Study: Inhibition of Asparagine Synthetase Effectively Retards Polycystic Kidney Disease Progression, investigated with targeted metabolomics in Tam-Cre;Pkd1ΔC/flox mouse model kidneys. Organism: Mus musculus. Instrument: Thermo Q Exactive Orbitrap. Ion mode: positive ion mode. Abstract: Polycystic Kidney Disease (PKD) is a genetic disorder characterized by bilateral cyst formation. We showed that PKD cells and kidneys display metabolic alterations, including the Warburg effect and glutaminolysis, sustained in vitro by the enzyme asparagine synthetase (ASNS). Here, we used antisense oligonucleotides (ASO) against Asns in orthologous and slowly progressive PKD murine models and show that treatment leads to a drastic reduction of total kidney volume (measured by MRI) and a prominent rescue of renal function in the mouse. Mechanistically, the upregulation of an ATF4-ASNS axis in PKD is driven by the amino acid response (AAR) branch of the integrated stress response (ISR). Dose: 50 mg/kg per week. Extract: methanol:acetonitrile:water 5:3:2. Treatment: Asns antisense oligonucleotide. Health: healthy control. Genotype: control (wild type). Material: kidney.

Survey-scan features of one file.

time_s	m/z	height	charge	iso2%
1	68.993	3.1e5	-	-
1	131.974	8.2e5	-	-
1	88.509	5.7e5	-	-
1	112.528	5.7e5	-	-
1	287.889	3.4e5	-	-
2	100.510	1.0e6	-	-
2	138.480	1.5e5	-	-
2	109.522	1.2e5	-	-
3	100.014	1.6e5	-	-
3	87.004	1.0e6	-	-
3	68.993	3.4e5	-	-
3	112.528	6.1e5	-	-
4	131.974	7.7e5	1	-
4	115.964	2.6e5	-	-
4	200.000	1.4e5	-	-
4	97.515	1.2e6	1	-
4	77.999	8.5e5	-	-
4	118.528	7.5e5	-	-
4	158.003	4.7e5	-	-
4	195.993	2.7e5	-	-
4	183.988	2.3e5	1	-
4	167.999	1.9e5	-	-
4	90.507	5.7e5	-	-
4	110.522	4.1e5	-	-
4	68.993	3.9e5	-	-
4	109.023	2.8e5	-	-
5	119.086	5.8e5	-	-
5	115.964	2.5e5	-	-
5	143.959	1.3e5	-	-
6	107.020	1.6e5	-	-
7	77.999	6.0e5	-	-
7	115.964	2.4e5	-	-
7	105.520	1.8e5	-	-
7	161.970	1.1e5	-	-
10	121.065	4.1e5	-	-
10	282.910	1.5e5	-	-
11	186.956	4.8e5	-	-
11	113.964	1.9e6	-	-
12	90.507	4.9e5	-	-
14	113.964	1.6e6	-	-
15	115.964	2.3e5	-	-
17	158.003	5.0e5	-	-
22	100.014	1.5e5	-	-
26	100.014	1.3e5	-	-
26	141.959	1.7e6	-	-
27	119.086	6.1e5	-	-
27	121.065	4.4e5	-	-
28	113.964	1.5e6	-	-
28	100.014	1.6e5	-	-
29	186.956	8.4e5	-	-
29	176.972	5.3e5	-	-
29	148.977	2.6e5	-	-
29	303.884	1.6e5	-	-
29	236.939	1.3e5	-	-
29	149.956	1.3e5	-	-
29	171.993	3.6e5	-	-
31	99.014	5.8e5	-	-
33	99.512	2.0e6	-	-
33	156.966	1.5e5	-	-
34	83.536	1.7e6	-	-
34	74.031	2.3e5	-	-
34	178.108	1.9e5	-	-
34	91.045	7.2e5	-	-
34	255.939	6.4e5	1	-
34	184.986	6.1e5	-	-
34	149.953	2.0e5	-	-
34	273.949	1.8e5	-	-
34	286.133	1.8e5	-	-
34	284.021	1.7e5	-	-
34	190.979	1.6e5	-	-
34	296.965	1.4e5	-	-
34	299.964	1.2e5	-	-
34	128.418	1.1e5	-	-
35	100.025	1.3e6	-	-
35	207.111	5.6e5	2	-
35	124.041	5.0e5	-	-
35	170.041	4.8e5	-	-
35	170.445	3.6e5	-	-
35	272.942	3.5e5	-	-
35	85.045	3.3e5	-	-
35	218.984	3.0e5	-	-
35	156.593	2.6e5	-	-
35	250.961	2.6e5	-	-
35	171.100	2.0e5	-	-
35	310.814	1.9e5	-	-
35	103.548	1.8e5	-	-
35	103.051	1.7e5	-	-
35	242.617	1.6e5	-	-
35	98.035	1.5e5	-	-
35	187.642	1.5e5	-	-
35	93.039	1.3e5	-	-
35	186.105	1.3e5	-	-
35	242.629	1.3e5	-	-
35	207.116	1.3e5	-	-
35	309.974	1.2e5	-	-
35	423.955	1.2e5	-	-
35	91.543	1.2e6	-	-
35	139.098	5.0e5	-	-
35	192.124	4.6e5	-	-
35	103.552	4.4e5	-	-
35	242.648	3.9e5	2	-
35	103.055	3.8e5	-	-
35	244.947	3.4e5	-	-
35	191.116	2.6e5	-	-
35	251.160	2.0e5	1	-
35	261.005	1.9e5	-	-
35	175.118	1.8e5	-	-
35	101.053	1.4e5	-	-
35	164.067	1.3e5	-	-
35	102.115	1.1e5	-	-
35	94.547	1.9e6	-	-
35	223.989	1.4e6	1	25
35	89.545	1.2e6	-	-
35	74.033	1.1e6	-	-
35	169.046	1.1e6	1	12
35	84.038	1.1e6	-	-
35	82.014	9.3e5	1	15
35	92.040	8.6e5	-	-
35	72.028	7.8e5	-	-
35	141.051	7.7e5	1	21
35	71.529	7.0e5	-	-
35	146.030	6.9e5	1	22
35	149.597	6.2e5	-	-
35	97.552	4.7e5	-	-
35	103.053	4.6e5	-	-
35	95.546	3.2e5	-	-
35	84.081	3.1e5	-	-
35	129.139	2.9e5	-	-
35	139.527	2.8e5	-	-
35	142.590	2.7e5	-	-
35	103.543	2.3e5	-	-
35	97.055	2.2e5	-	-
35	109.561	2.1e5	-	-
35	92.043	1.7e5	-	-
35	75.032	1.6e5	-	-
35	129.018	1.5e5	-	-
35	65.073	1.5e5	-	-
35	80.034	1.4e5	-	-
35	92.044	1.2e5	-	-
36	102.034	7.6e5	-	-
36	111.010	6.4e5	-	-
36	168.051	4.5e5	-	-
36	188.613	4.2e5	2	-
36	97.053	4.1e5	-	-
36	204.134	3.3e5	-	-
36	214.106	2.9e5	-	-
36	82.040	2.6e5	-	-
36	298.097	2.5e5	-	-
36	129.576	2.4e5	-	-
36	165.051	2.4e5	-	-
36	118.035	2.0e5	-	-
36	173.626	2.0e5	-	-
36	203.467	2.0e5	-	-
36	227.642	1.9e5	-	-
36	126.595	1.9e5	-	-
36	142.035	1.9e5	-	-
36	102.022	1.9e5	-	-
36	248.161	1.9e5	-	-
36	101.025	1.8e5	-	-
36	185.103	1.7e5	-	-
36	200.103	1.6e5	-	-
36	90.046	1.6e5	-	-
36	242.623	1.5e5	-	-
36	112.112	1.5e5	-	-
36	166.114	1.5e5	-	-
36	218.150	1.5e5	-	-
36	233.618	1.4e5	-	-
36	257.622	1.4e5	-	-
36	286.958	1.4e5	-	-
36	258.145	1.3e5	-	-
36	191.091	1.2e5	-	-
36	88.023	1.2e5	-	-
36	351.626	1.2e5	-	-
36	199.611	1.2e5	-	-
36	109.579	1.2e5	-	-
36	275.171	1.1e5	-	-
36	249.625	1.1e5	-	-
36	92.541	1.1e5	-	-
36	84.081	1.4e6	-	-
36	81.521	1.4e6	-	-
36	125.986	1.3e6	-	-
36	203.223	1.0e6	1	-
36	116.071	9.5e5	-	-
36	79.018	7.8e5	-	-
36	123.594	7.3e5	-	-
36	167.013	5.7e5	-	-
36	70.013	5.4e5	-	-
36	143.997	3.5e5	-	-
36	121.069	3.5e5	-	-
36	115.087	3.4e5	-	-
36	232.140	3.3e5	-	-
36	239.967	3.1e5	-	-
36	325.161	2.3e5	-	-
36	212.103	2.3e5	-	-
36	116.574	2.3e5	-	-
36	112.087	1.9e5	-	-
36	213.098	1.8e5	-	-
36	229.155	1.8e5	-	-
36	148.110	1.8e5	-	-
36	91.028	1.6e5	-	-
